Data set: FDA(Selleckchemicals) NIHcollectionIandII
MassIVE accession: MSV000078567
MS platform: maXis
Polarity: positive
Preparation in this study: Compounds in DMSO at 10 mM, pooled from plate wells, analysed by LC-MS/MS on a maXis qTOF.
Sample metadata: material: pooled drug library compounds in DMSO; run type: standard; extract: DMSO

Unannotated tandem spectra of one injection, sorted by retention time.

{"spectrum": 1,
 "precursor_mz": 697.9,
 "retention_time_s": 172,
 "ms2": [[697.9, 100], [696.3, 10], [686.3, 9], [667.8, 8], [666.3, 8], [656.8, 8], [649.3, 9], [615.3, 8], [611.3, 8], [603.1, 8], [536.3, 8], [484.2, 8], [472.7, 9], [451.2, 9], [437.2, 9], [434.7, 8], [415.3, 9], [405.2, 9], [400.2, 8], [253.1, 9], [243.1, 9], [219.0, 10], [201.1, 7], [199.1, 29], [151.1, 8], [131.1, 8], [84.0, 8], [71.3, 8]]}

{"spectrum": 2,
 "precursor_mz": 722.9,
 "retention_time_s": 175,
 "ms2": [[722.9, 100], [722.5, 9], [721.4, 11], [720.9, 30], [720.8, 10], [719.4, 11], [718.9, 13], [715.9, 8], [714.9, 9], [712.4, 11], [711.9, 7], [691.3, 7], [683.3, 7], [680.8, 19], [680.3, 20], [671.8, 8], [649.3, 8], [556.3, 7], [550.8, 8], [550.3, 8], [404.7, 8], [356.1, 21], [328.1, 12], [284.2, 10], [267.2, 12], [265.1, 10], [253.1, 10], [199.1, 26]]}

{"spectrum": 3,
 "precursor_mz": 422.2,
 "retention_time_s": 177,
 "ms2": [[422.2, 100], [422.1, 1], [415.2, 1], [404.2, 3], [386.2, 3], [364.2, 1], [363.2, 2], [362.2, 6], [360.2, 3], [320.1, 1], [319.1, 4], [318.1, 16], [301.1, 1], [300.1, 4], [291.1, 1], [290.1, 2], [289.1, 4], [288.1, 9], [286.3, 1], [274.1, 7], [273.1, 1], [272.1, 1], [262.1, 1], [261.1, 3], [206.0, 1], [175.1, 2], [153.3, 1], [105.0, 1]]}

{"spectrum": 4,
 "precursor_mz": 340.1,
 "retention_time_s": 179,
 "ms2": [[340.1, 100], [338.1, 4], [280.1, 6], [279.1, 11], [255.1, 13], [253.1, 53], [247.1, 9], [245.0, 5], [236.9, 5], [226.1, 4], [221.1, 24], [212.0, 6], [211.0, 7], [210.0, 16], [204.0, 4], [202.3, 6], [192.6, 4], [183.5, 4], [183.0, 4], [177.6, 4], [153.1, 4], [147.0, 4], [141.8, 5], [132.0, 5], [131.7, 4], [114.1, 8], [62.3, 4], [50.3, 5]]}

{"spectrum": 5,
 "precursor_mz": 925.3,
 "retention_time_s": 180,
 "ms2": [[923.0, 20], [922.0, 77], [808.0, 3], [790.0, 6], [770.4, 3], [706.9, 4], [678.0, 4], [637.3, 3], [566.0, 3], [544.1, 5], [543.1, 8], [542.1, 15], [541.5, 3], [451.2, 3], [450.2, 5], [444.3, 4], [407.2, 40], [406.5, 3], [406.2, 100], [380.9, 3], [353.9, 4], [287.5, 4], [197.1, 3], [168.1, 7], [157.1, 3], [149.5, 4], [138.8, 3], [124.1, 3]]}

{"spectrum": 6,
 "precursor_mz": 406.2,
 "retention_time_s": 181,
 "ms2": [[406.2, 100], [406.1, 2], [406.0, 2], [404.3, 2], [404.2, 7], [398.4, 2], [393.7, 2], [378.9, 1], [374.2, 2], [346.6, 1], [332.9, 1], [332.5, 1], [325.9, 2], [273.2, 1], [272.1, 4], [243.1, 2], [228.6, 1], [218.0, 2], [213.4, 2], [212.5, 1], [193.8, 1], [185.1, 2], [182.0, 1], [177.9, 1], [177.7, 1], [114.5, 2], [106.9, 1], [75.6, 2]]}

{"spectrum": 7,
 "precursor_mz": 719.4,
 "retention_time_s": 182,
 "ms2": [[719.6, 8], [719.5, 8], [719.4, 100], [717.9, 17], [717.4, 11], [712.4, 11], [711.9, 15], [710.4, 18], [710.3, 7], [707.3, 7], [704.4, 7], [691.9, 9], [681.3, 7], [673.2, 7], [626.3, 7], [533.3, 8], [501.0, 7], [497.2, 7], [477.7, 7], [468.2, 7], [439.2, 8], [395.2, 7], [327.1, 7], [309.1, 12], [299.1, 7], [282.1, 7], [281.1, 10], [110.1, 7]]}

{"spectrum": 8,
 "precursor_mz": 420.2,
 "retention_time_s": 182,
 "ms2": [[420.2, 100], [402.1, 8], [394.8, 11], [383.0, 9], [374.5, 10], [363.1, 7], [362.2, 8], [355.2, 9], [343.1, 10], [331.6, 8], [304.1, 7], [300.8, 10], [295.2, 8], [290.1, 8], [289.1, 28], [288.1, 45], [286.1, 7], [277.7, 13], [273.1, 8], [272.1, 8], [241.0, 11], [204.1, 10], [184.0, 8], [174.1, 8], [159.1, 10], [154.2, 8], [153.3, 9], [126.8, 7]]}

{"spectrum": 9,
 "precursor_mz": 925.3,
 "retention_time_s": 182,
 "ms2": [[925.4, 8], [925.0, 10], [923.0, 56], [922.0, 100], [921.9, 8], [921.8, 7], [894.5, 7], [852.0, 8], [809.2, 7], [791.4, 8], [790.0, 7], [710.9, 7], [692.4, 8], [678.0, 10], [629.3, 7], [546.1, 8], [544.8, 8], [542.1, 30], [485.2, 7], [469.2, 8], [407.2, 22], [406.2, 37], [319.2, 8], [220.1, 7], [200.2, 7], [170.2, 7], [153.1, 9], [109.1, 7]]}

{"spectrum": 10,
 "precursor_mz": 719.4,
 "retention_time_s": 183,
 "ms2": [[719.5, 5], [719.4, 100], [719.1, 7], [717.9, 8], [717.4, 6], [716.9, 7], [716.6, 6], [712.9, 8], [712.4, 4], [711.9, 8], [711.4, 6], [710.9, 4], [710.4, 4], [703.4, 5], [691.3, 4], [618.8, 5], [582.3, 4], [556.8, 4], [551.3, 4], [484.3, 4], [435.7, 5], [327.1, 4], [309.1, 6], [296.1, 4], [281.1, 23], [268.1, 5], [199.1, 4], [102.1, 7]]}

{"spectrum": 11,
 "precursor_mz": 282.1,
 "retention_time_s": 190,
 "ms2": [[282.1, 100], [270.2, 7], [265.0, 9], [263.2, 7], [240.1, 12], [237.1, 22], [235.1, 12], [222.0, 19], [221.0, 21], [211.1, 9], [205.6, 7], [204.5, 7], [204.1, 13], [202.1, 9], [201.2, 7], [197.0, 43], [197.0, 7], [183.1, 7], [173.2, 8], [169.3, 9], [164.7, 8], [162.0, 7], [147.6, 8], [128.9, 7], [106.1, 8], [91.8, 9], [53.6, 8], [52.0, 9]]}

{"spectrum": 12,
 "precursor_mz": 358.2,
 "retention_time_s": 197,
 "ms2": [[358.2, 100], [354.1, 6], [317.1, 6], [316.1, 6], [316.1, 12], [314.3, 7], [270.6, 6], [241.9, 6], [240.0, 7], [235.1, 7], [231.0, 12], [221.0, 10], [208.6, 6], [191.7, 7], [189.1, 6], [186.1, 6], [185.1, 7], [171.1, 6], [168.4, 7], [162.6, 6], [146.6, 6], [143.1, 6], [142.1, 10], [129.1, 7], [124.1, 9], [116.6, 6], [97.0, 8], [94.1, 6]]}

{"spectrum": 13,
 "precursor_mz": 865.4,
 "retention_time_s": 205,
 "ms2": [[865.4, 61], [834.4, 13], [833.4, 17], [694.0, 11], [628.2, 9], [533.2, 8], [439.0, 8], [424.1, 12], [424.0, 9], [328.1, 22], [327.1, 100], [316.2, 9], [307.1, 11], [279.2, 11], [239.1, 9], [207.1, 8], [206.1, 11], [200.1, 8], [153.1, 8], [152.1, 8], [151.1, 12], [133.1, 13], [123.1, 8], [113.1, 9], [107.1, 8], [95.1, 9], [65.3, 9], [46.4, 9]]}

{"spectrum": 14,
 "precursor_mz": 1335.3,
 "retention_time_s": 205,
 "ms2": [[1335.3, 9], [1198.1, 9], [1123.3, 7], [1092.1, 7], [1068.1, 8], [1003.6, 7], [980.2, 8], [931.5, 8], [825.9, 7], [780.1, 7], [740.9, 10], [701.1, 11], [681.2, 19], [680.1, 46], [679.1, 100], [677.7, 10], [676.2, 7], [643.1, 18], [583.5, 8], [406.1, 7], [392.0, 7], [384.1, 7], [383.1, 7], [298.9, 8], [257.0, 8], [216.7, 8], [179.9, 7], [151.1, 9]]}

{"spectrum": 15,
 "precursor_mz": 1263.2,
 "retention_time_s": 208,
 "ms2": [[1263.2, 2], [992.8, 3], [657.7, 2], [647.1, 2], [646.1, 12], [645.1, 13], [644.1, 26], [643.1, 100], [642.9, 2], [639.2, 2], [631.7, 2], [620.1, 2], [618.6, 2], [615.1, 2], [614.2, 2], [613.1, 5], [609.1, 2], [578.2, 2], [571.1, 2], [509.9, 2], [495.4, 2], [485.9, 2], [480.4, 2], [403.1, 2], [396.8, 2], [386.1, 2], [353.3, 2], [232.0, 2]]}

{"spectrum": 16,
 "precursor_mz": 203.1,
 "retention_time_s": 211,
 "ms2": [[203.1, 100], [192.5, 8], [182.0, 8], [181.1, 9], [179.0, 6], [165.2, 8], [164.1, 9], [163.0, 7], [159.7, 6], [157.0, 7], [155.1, 6], [152.5, 7], [145.6, 7], [143.0, 6], [141.9, 7], [139.3, 7], [138.1, 8], [131.0, 8], [111.4, 7], [104.2, 7], [81.0, 6], [79.6, 8], [71.4, 6], [59.8, 6], [59.4, 8], [49.3, 10], [48.4, 6], [46.4, 8]]}

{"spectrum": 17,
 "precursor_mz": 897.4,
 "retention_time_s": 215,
 "ms2": [[897.6, 5], [897.4, 100], [838.4, 9], [837.4, 11], [812.4, 5], [805.4, 4], [777.4, 5], [770.4, 4], [751.3, 6], [745.3, 22], [725.3, 6], [687.3, 6], [686.3, 7], [685.3, 10], [671.3, 5], [653.2, 5], [625.3, 5], [600.2, 5], [573.2, 5], [458.2, 4], [456.1, 6], [432.2, 5], [404.2, 5], [387.2, 4], [372.2, 5], [320.0, 4], [300.2, 5], [153.1, 5]]}

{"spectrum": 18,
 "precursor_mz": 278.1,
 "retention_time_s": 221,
 "ms2": [[278.1, 100], [276.1, 5], [270.2, 4], [263.1, 4], [259.6, 4], [256.9, 4], [255.6, 5], [249.1, 6], [238.1, 4], [237.1, 5], [236.1, 5], [235.1, 10], [234.5, 5], [213.9, 4], [212.9, 4], [191.1, 4], [183.1, 4], [182.9, 4], [181.1, 7], [175.0, 5], [169.0, 5], [159.0, 5], [116.2, 4], [92.7, 4], [89.1, 5], [80.9, 4], [71.6, 5], [56.8, 4]]}

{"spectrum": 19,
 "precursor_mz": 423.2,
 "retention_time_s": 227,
 "ms2": [[423.2, 100], [415.2, 13], [407.7, 14], [407.2, 12], [404.1, 11], [399.2, 7], [399.1, 13], [361.5, 9], [350.7, 7], [313.8, 8], [312.5, 7], [309.1, 9], [303.1, 8], [302.1, 8], [287.1, 10], [276.1, 11], [273.6, 8], [238.9, 7], [194.1, 8], [192.1, 10], [163.1, 9], [153.1, 7], [151.1, 9], [147.1, 7], [135.0, 7], [101.1, 7], [98.1, 7], [63.0, 8]]}

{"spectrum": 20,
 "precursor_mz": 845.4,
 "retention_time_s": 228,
 "ms2": [[845.4, 100], [843.4, 11], [815.4, 8], [814.4, 12], [813.4, 42], [785.4, 11], [753.4, 13], [745.3, 8], [715.3, 8], [700.3, 9], [654.2, 8], [653.3, 11], [630.3, 10], [601.3, 10], [544.2, 10], [543.2, 8], [432.2, 11], [429.1, 8], [428.1, 7], [404.2, 11], [404.1, 10], [372.2, 9], [299.2, 8], [265.1, 11], [249.1, 8], [190.1, 8], [150.0, 8], [138.1, 8]]}

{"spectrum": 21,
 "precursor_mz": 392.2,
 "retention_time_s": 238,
 "ms2": [[392.2, 100], [371.8, 2], [363.1, 2], [362.7, 1], [362.2, 2], [349.8, 1], [334.1, 2], [318.1, 1], [315.4, 1], [308.6, 1], [298.1, 1], [282.0, 1], [266.1, 2], [221.1, 2], [207.1, 2], [205.7, 1], [205.1, 4], [203.1, 1], [197.3, 1], [195.3, 1], [193.1, 1], [186.3, 1], [181.2, 2], [167.1, 1], [163.0, 2], [138.6, 1], [107.1, 1], [73.1, 2]]}

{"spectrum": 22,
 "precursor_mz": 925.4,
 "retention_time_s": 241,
 "ms2": [[923.5, 7], [923.4, 7], [923.0, 50], [922.5, 7], [922.1, 11], [922.0, 100], [794.3, 7], [790.0, 13], [731.0, 7], [714.8, 6], [688.0, 7], [677.9, 6], [575.3, 7], [497.9, 7], [477.2, 8], [463.2, 7], [434.0, 10], [430.9, 7], [422.8, 8], [395.8, 7], [394.1, 6], [381.9, 9], [341.9, 8], [335.2, 7], [322.9, 7], [250.9, 6], [230.9, 8], [151.1, 15]]}

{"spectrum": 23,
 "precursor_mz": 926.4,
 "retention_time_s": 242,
 "ms2": [[924.0, 7], [923.0, 27], [922.0, 41], [907.1, 7], [790.0, 11], [770.0, 6], [710.9, 7], [484.2, 6], [469.7, 6], [468.1, 7], [442.9, 6], [409.6, 7], [409.2, 21], [408.2, 38], [407.2, 52], [406.2, 100], [403.0, 6], [383.5, 6], [366.9, 9], [341.9, 8], [336.6, 6], [321.9, 6], [309.3, 7], [247.3, 6], [159.0, 7], [153.1, 7], [151.1, 9], [147.1, 7]]}

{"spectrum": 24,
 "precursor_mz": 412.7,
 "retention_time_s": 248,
 "ms2": [[412.6, 9], [410.2, 100], [409.2, 19], [399.6, 8], [398.1, 8], [397.7, 14], [397.1, 36], [396.6, 52], [377.1, 8], [367.6, 8], [366.6, 21], [362.1, 11], [347.1, 8], [330.6, 7], [298.6, 7], [293.6, 7], [287.1, 7], [285.6, 7], [279.6, 11], [277.1, 8], [274.6, 9], [272.2, 9], [271.6, 8], [266.6, 9], [256.6, 7], [256.1, 7], [255.8, 7], [227.0, 8]]}

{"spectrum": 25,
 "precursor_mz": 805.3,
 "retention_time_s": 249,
 "ms2": [[780.6, 9], [778.3, 16], [777.3, 65], [776.3, 100], [766.0, 9], [750.3, 12], [749.3, 32], [748.3, 34], [722.3, 11], [717.3, 14], [716.3, 15], [701.0, 9], [663.3, 23], [662.3, 34], [596.4, 9], [564.2, 16], [506.2, 12], [505.0, 10], [449.2, 10], [439.1, 10], [434.0, 9], [397.0, 9], [387.2, 9], [384.1, 18], [370.1, 11], [369.1, 45], [316.2, 14], [236.1, 10]]}

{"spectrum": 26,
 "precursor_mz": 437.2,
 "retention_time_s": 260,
 "ms2": [[437.2, 100], [420.4, 4], [420.0, 6], [419.0, 8], [417.0, 5], [400.0, 5], [396.3, 4], [385.9, 4], [379.1, 3], [375.0, 4], [369.1, 5], [359.2, 5], [353.9, 4], [352.6, 3], [340.5, 4], [335.9, 4], [321.3, 5], [312.5, 5], [301.2, 5], [299.6, 4], [296.6, 4], [278.1, 4], [250.9, 5], [231.0, 4], [228.2, 4], [221.0, 4], [184.0, 4], [179.1, 4]]}

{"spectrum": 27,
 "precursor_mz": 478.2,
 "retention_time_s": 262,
 "ms2": [[478.2, 100], [447.2, 3], [424.2, 7], [423.2, 24], [422.2, 45], [422.0, 3], [363.2, 4], [362.2, 13], [357.8, 3], [354.3, 3], [319.1, 4], [318.1, 13], [316.2, 3], [304.1, 3], [291.1, 3], [290.1, 15], [275.1, 4], [274.1, 4], [267.6, 3], [262.1, 5], [261.1, 7], [250.1, 3], [179.0, 3], [122.3, 3], [115.0, 5], [92.7, 3], [91.7, 3], [69.2, 3]]}

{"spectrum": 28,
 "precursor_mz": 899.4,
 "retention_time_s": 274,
 "ms2": [[899.4, 100], [897.4, 9], [897.4, 8], [883.4, 7], [869.4, 6], [868.4, 10], [867.4, 14], [867.3, 8], [820.0, 5], [809.4, 11], [753.4, 5], [714.3, 7], [642.6, 5], [630.7, 5], [628.9, 5], [628.8, 5], [581.3, 6], [544.1, 6], [444.1, 5], [432.2, 6], [404.2, 8], [320.0, 5], [261.1, 5], [237.1, 6], [181.1, 5], [163.1, 6], [153.1, 5], [120.2, 5]]}

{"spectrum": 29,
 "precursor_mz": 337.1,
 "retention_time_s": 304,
 "ms2": [[337.2, 7], [337.1, 100], [335.2, 9], [317.2, 9], [314.5, 7], [294.1, 8], [272.1, 8], [263.0, 5], [252.1, 8], [245.0, 14], [196.0, 9], [167.5, 8], [167.0, 10], [159.0, 15], [152.2, 9], [151.0, 15], [132.0, 8]]}

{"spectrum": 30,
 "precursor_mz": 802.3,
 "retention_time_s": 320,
 "ms2": [[802.5, 4], [802.4, 55], [771.3, 10], [770.3, 22], [746.4, 4], [733.7, 4], [545.9, 5], [379.1, 10], [364.1, 7], [363.1, 10], [362.1, 47], [361.1, 100], [360.8, 4], [333.1, 5], [325.4, 5], [279.1, 4], [269.8, 4], [269.2, 4], [235.2, 4], [222.1, 4], [222.1, 4], [203.1, 4], [203.0, 4], [168.1, 5], [151.1, 4], [117.1, 4], [113.8, 4], [81.3, 4]]}

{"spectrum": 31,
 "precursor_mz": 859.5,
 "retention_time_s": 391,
 "ms2": [[859.5, 3], [859.4, 2], [444.3, 2], [443.3, 2], [443.3, 5], [442.3, 38], [441.3, 100], [441.1, 2], [440.8, 2], [440.1, 2], [436.8, 2], [436.3, 2], [420.4, 2], [400.5, 2], [392.0, 2], [335.3, 2], [326.2, 5], [325.2, 10], [313.6, 2], [311.3, 2], [309.1, 2], [289.3, 2], [287.8, 2], [255.7, 2], [226.9, 2], [193.1, 2], [140.4, 3], [91.3, 2]]}

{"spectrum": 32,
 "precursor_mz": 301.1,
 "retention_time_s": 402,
 "ms2": [[301.1, 100], [299.2, 9], [299.2, 7], [276.1, 8], [275.1, 9], [263.0, 9], [259.0, 8], [259.0, 9], [258.2, 10], [246.1, 8], [245.1, 7], [240.2, 8], [228.0, 8], [226.1, 11], [222.0, 12], [186.2, 11], [179.1, 7], [177.1, 7], [170.8, 9], [163.9, 7], [144.7, 9], [141.1, 7], [122.1, 9], [113.1, 7], [108.0, 7], [106.1, 8], [101.2, 9], [99.9, 7]]}

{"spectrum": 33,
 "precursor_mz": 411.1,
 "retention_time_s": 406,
 "ms2": [[411.3, 3], [411.1, 100], [411.0, 4], [409.3, 3], [408.2, 3], [373.2, 3], [372.2, 3], [345.0, 4], [344.5, 3], [344.2, 3], [342.6, 4], [337.1, 3], [335.7, 3], [322.1, 4], [302.1, 5], [301.1, 6], [298.9, 3], [283.0, 3], [267.2, 3], [258.9, 3], [256.1, 4], [250.9, 3], [243.7, 3], [219.0, 3], [209.0, 5], [172.0, 3], [150.1, 3], [100.3, 3]]}

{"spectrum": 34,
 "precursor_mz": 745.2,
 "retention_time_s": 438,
 "ms2": [[404.2, 1], [404.1, 1], [403.1, 1], [402.1, 2], [401.1, 5], [387.8, 1], [387.1, 1], [386.1, 8], [385.1, 35], [384.7, 1], [384.1, 27], [383.1, 100], [333.6, 1], [238.0, 1], [218.8, 1], [207.5, 1], [163.9, 1], [117.9, 1]]}

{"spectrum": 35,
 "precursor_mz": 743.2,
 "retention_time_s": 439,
 "ms2": [[403.1, 3], [402.1, 1], [401.1, 7], [386.1, 6], [385.1, 27], [384.1, 19], [383.1, 100]]}

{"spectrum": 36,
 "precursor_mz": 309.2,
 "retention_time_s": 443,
 "ms2": [[309.2, 100], [309.1, 8], [309.1, 8], [308.9, 7], [307.2, 11], [268.2, 7], [258.9, 6], [248.0, 8], [243.9, 7], [233.2, 10], [228.7, 9], [221.2, 10], [217.9, 7], [197.1, 8], [197.0, 10], [183.0, 10], [121.0, 7], [120.9, 7], [110.5, 6], [97.6, 8], [91.0, 7], [76.6, 8]]}

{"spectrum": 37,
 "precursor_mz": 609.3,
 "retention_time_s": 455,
 "ms2": [[609.6, 2], [609.3, 100], [609.1, 3], [566.2, 4], [551.3, 4], [521.2, 4], [492.0, 4], [481.2, 5], [462.4, 4], [454.9, 4], [443.8, 4], [441.2, 3], [425.6, 5], [424.8, 4], [395.3, 4], [393.0, 4], [355.3, 5], [336.9, 3], [326.3, 4], [271.0, 7], [250.5, 5], [196.6, 3]]}

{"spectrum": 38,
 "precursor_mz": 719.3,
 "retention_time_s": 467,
 "ms2": [[719.3, 100], [716.8, 5], [707.6, 4], [701.4, 5], [696.4, 4], [689.1, 4], [687.9, 4], [687.3, 4], [659.3, 6], [654.1, 4], [652.0, 5], [649.2, 4], [646.3, 4], [645.3, 8], [630.2, 5], [627.0, 4], [586.3, 4], [582.2, 5], [517.2, 5], [498.9, 5], [493.8, 5], [473.2, 4], [379.9, 6], [356.9, 4], [249.1, 4], [192.9, 4], [135.1, 5], [70.8, 6]]}

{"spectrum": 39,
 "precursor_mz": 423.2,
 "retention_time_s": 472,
 "ms2": [[423.2, 100], [421.2, 17], [408.2, 6], [383.1, 8], [379.3, 6], [369.4, 8], [361.2, 6], [355.2, 6], [339.3, 7], [316.2, 7], [311.3, 7], [308.2, 11], [307.2, 19], [305.1, 6], [304.7, 7], [292.1, 8], [198.0, 6], [155.1, 9], [146.3, 8], [126.1, 10], [123.1, 7], [108.0, 7]]}

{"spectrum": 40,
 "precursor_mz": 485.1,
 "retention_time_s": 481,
 "ms2": [[485.3, 5], [485.1, 100], [483.2, 5], [482.3, 5], [421.0, 6], [406.2, 6], [399.5, 4], [398.9, 5], [359.3, 5], [357.3, 5], [346.0, 5], [337.3, 5], [311.2, 5], [310.8, 4], [310.2, 5], [308.8, 6], [287.9, 5], [283.4, 5], [279.9, 6], [277.1, 5], [234.2, 7], [226.9, 5], [223.1, 6], [206.0, 4], [175.1, 6], [159.0, 5], [133.1, 5], [50.8, 6]]}

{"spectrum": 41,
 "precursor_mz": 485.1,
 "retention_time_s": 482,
 "ms2": [[485.1, 100], [476.6, 3], [464.3, 2], [462.5, 3], [393.9, 2], [363.3, 2], [348.8, 2], [345.6, 2], [301.1, 2], [298.1, 2], [283.1, 2], [280.4, 3], [266.0, 2], [255.7, 2], [254.8, 2], [251.4, 2], [235.9, 2], [232.9, 2], [226.0, 2], [220.7, 3], [213.6, 2], [209.0, 3], [207.0, 2], [205.8, 2], [191.1, 2], [159.0, 2], [111.9, 2], [84.4, 3]]}

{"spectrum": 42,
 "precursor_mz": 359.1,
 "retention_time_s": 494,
 "ms2": [[359.1, 5], [346.9, 4], [344.6, 7], [344.1, 8], [343.6, 42], [343.1, 100], [334.1, 7], [329.6, 4], [327.6, 9], [327.1, 12], [314.1, 3], [313.6, 4], [305.6, 3], [302.6, 5], [302.1, 7], [290.1, 5], [288.7, 4], [288.1, 9], [281.1, 9], [279.6, 5], [279.1, 7], [269.6, 4], [261.3, 3], [261.1, 3], [253.6, 3], [251.6, 5], [240.1, 6], [216.6, 4]]}

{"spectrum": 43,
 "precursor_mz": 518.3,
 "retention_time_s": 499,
 "ms2": [[518.6, 3], [518.3, 100], [515.0, 3], [511.5, 3], [464.2, 5], [463.2, 18], [462.2, 32], [413.8, 3], [404.2, 7], [360.2, 4], [347.1, 3], [318.1, 5], [317.2, 3], [316.1, 4], [305.1, 3], [291.1, 6], [290.1, 16], [276.1, 3], [276.1, 3], [274.1, 4], [239.2, 3], [236.1, 3], [235.1, 3], [209.4, 4], [207.1, 3], [187.1, 3], [97.0, 4], [78.1, 3]]}

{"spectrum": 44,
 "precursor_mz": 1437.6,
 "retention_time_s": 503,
 "ms2": [[1437.6, 11], [1292.6, 6], [1291.1, 5], [945.2, 4], [921.2, 4], [890.8, 5], [763.3, 3], [722.3, 11], [722.2, 4], [721.3, 11], [720.4, 5], [720.3, 66], [720.2, 4], [719.3, 100], [719.2, 4], [719.0, 6], [718.3, 8], [672.7, 4], [665.4, 5], [657.2, 6], [577.8, 6], [566.3, 4], [561.0, 4], [200.0, 4], [192.0, 5]]}

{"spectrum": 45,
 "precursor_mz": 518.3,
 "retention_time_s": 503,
 "ms2": [[518.3, 100], [514.8, 6], [507.5, 6], [469.1, 7], [464.2, 18], [463.2, 29], [463.1, 7], [462.2, 89], [414.9, 6], [404.2, 18], [387.1, 6], [360.2, 11], [336.2, 6], [321.8, 6], [320.1, 6], [319.1, 6], [304.1, 7], [296.5, 7], [290.1, 18], [289.1, 6], [288.1, 7], [282.0, 6], [276.1, 8], [274.1, 7], [273.5, 8], [262.1, 7], [200.0, 6], [192.7, 7]]}

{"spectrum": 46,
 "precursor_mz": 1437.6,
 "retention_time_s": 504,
 "ms2": [[1437.6, 7], [1399.1, 3], [1381.7, 3], [1283.8, 5], [824.1, 2], [735.5, 3], [723.5, 2], [722.3, 7], [721.4, 2], [721.3, 22], [720.3, 48], [719.3, 100], [719.1, 3], [719.0, 2], [719.0, 4], [718.4, 3], [718.1, 3], [646.3, 2], [645.3, 3], [639.8, 2], [596.4, 3], [578.9, 2], [551.8, 2], [533.0, 2], [521.5, 3], [439.2, 2], [433.9, 2], [420.3, 3]]}

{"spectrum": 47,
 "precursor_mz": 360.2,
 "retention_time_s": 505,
 "ms2": [[360.2, 11], [351.1, 12], [344.1, 11], [336.1, 13], [335.6, 34], [335.1, 100], [327.6, 8], [324.6, 8], [314.1, 15], [312.6, 8], [312.1, 15], [299.1, 8], [298.1, 15], [296.1, 8], [293.6, 15], [290.6, 9], [287.1, 8], [284.6, 9], [277.1, 8], [266.1, 9], [266.1, 9], [254.6, 9], [252.6, 9], [252.1, 14], [247.1, 9], [246.6, 9], [237.9, 10], [217.1, 9]]}

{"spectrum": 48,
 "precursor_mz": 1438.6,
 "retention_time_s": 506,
 "ms2": [[1438.6, 4], [1415.0, 4], [1383.0, 4], [1380.9, 5], [1378.0, 4], [1341.6, 4], [1305.2, 4], [1267.0, 4], [1157.1, 5], [1113.3, 3], [925.9, 5], [741.3, 3], [722.3, 5], [721.3, 11], [720.3, 60], [720.0, 4], [719.3, 100], [719.1, 3], [718.4, 9], [718.3, 5], [655.9, 5], [645.3, 4], [630.1, 5], [509.4, 4], [506.1, 4], [430.9, 6], [294.9, 6], [135.0, 3]]}

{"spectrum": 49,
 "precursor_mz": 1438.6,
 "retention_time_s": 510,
 "ms2": [[1438.6, 9], [1391.8, 4], [1357.1, 3], [1327.3, 4], [1025.1, 4], [832.2, 3], [831.3, 3], [741.3, 4], [723.6, 3], [722.3, 6], [721.3, 22], [720.5, 5], [720.4, 7], [720.3, 39], [719.3, 100], [719.2, 3], [719.2, 4], [719.1, 4], [718.3, 5], [709.0, 4], [649.2, 4], [536.8, 4], [528.3, 3], [407.0, 4], [363.1, 4], [284.9, 4], [259.9, 4], [111.3, 4]]}

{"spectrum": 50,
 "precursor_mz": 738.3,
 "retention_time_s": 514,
 "ms2": [[738.3, 63], [736.5, 85], [735.5, 94], [720.3, 54], [719.3, 100], [719.3, 58], [698.3, 61], [668.3, 51], [603.4, 49], [603.0, 52], [601.9, 59], [579.3, 52], [518.9, 63], [512.7, 49], [464.9, 59], [440.3, 76], [407.0, 62], [395.3, 72], [383.0, 63], [379.9, 51], [362.9, 58], [333.0, 61], [313.2, 58], [301.3, 52], [264.1, 55], [239.9, 49], [208.9, 52], [159.0, 76]]}

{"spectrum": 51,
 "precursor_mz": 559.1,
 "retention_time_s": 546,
 "ms2": [[559.4, 8], [559.1, 100], [548.0, 7], [547.5, 6], [541.0, 6], [528.3, 6], [525.8, 5], [519.1, 8], [492.1, 6], [424.0, 8], [412.3, 7], [373.1, 5], [329.4, 5], [323.9, 7], [304.1, 6], [301.2, 20], [291.9, 5], [284.9, 5], [283.3, 7], [276.0, 6], [265.3, 7], [255.3, 6], [254.5, 6], [229.0, 6], [227.0, 8], [177.1, 7], [75.2, 6], [59.3, 5]]}
